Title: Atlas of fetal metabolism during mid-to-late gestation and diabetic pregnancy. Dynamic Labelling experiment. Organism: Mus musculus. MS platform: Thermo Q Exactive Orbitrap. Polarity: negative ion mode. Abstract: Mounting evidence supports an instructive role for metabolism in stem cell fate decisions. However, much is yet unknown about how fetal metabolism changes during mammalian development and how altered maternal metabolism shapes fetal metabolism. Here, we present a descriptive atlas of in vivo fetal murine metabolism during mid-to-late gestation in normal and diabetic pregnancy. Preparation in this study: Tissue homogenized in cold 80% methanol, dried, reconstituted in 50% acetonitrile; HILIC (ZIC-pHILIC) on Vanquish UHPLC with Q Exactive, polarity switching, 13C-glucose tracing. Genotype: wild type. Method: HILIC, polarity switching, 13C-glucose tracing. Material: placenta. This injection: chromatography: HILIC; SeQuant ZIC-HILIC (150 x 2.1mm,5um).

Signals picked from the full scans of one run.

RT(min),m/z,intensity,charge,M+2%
11.14,325.1835,1.6e4,-,-
11.20,146.0445,4.6e4,-,-
11.20,279.0721,2.7e4,-,-
11.20,277.9308,1.2e4,-,-
11.25,304.0779,2.2e5,-,-
11.25,286.0674,1.4e5,-,-
11.25,99.9244,7.3e4,-,-
11.25,154.9973,5.6e4,-,-
11.25,333.0784,3.6e4,-,-
11.25,116.9816,2.5e4,-,-
11.25,199.1053,1.7e4,-,-
11.25,183.9122,1.5e4,-,-
11.25,392.0305,1.3e4,-,-
11.25,390.9805,9.8e3,-,-
11.31,304.0602,2.0e5,-,-
11.31,177.9019,2.7e4,-,-
11.31,236.9207,2.5e4,-,-
11.31,368.9982,1.9e4,-,-
11.31,319.8983,1.6e4,-,-
11.31,240.8888,1.4e4,-,-
11.31,118.9314,8.4e3,-,-
11.36,153.0656,8.8e4,-,-
11.36,273.8825,6.2e4,-,-
11.36,484.8783,1.9e4,-,-
11.36,436.8265,1.8e4,-,-
11.36,470.0075,1.6e4,-,-
11.36,141.0015,1.2e4,-,-
11.36,352.8564,1.1e4,-,-
11.36,458.8387,1.1e4,-,-
11.36,382.8503,1.0e4,-,-
11.36,183.1014,9.6e3,-,-
11.42,615.0902,3.2e4,-,-
11.42,126.0018,3.0e4,-,-
11.42,411.0886,2.3e4,-,-
11.42,174.0396,2.0e4,-,-
11.42,370.8680,1.9e4,-,-
11.42,273.8905,1.8e4,-,-
11.42,467.1395,1.7e4,-,-
11.42,347.9867,1.5e4,-,-
11.47,240.8700,7.9e4,-,-
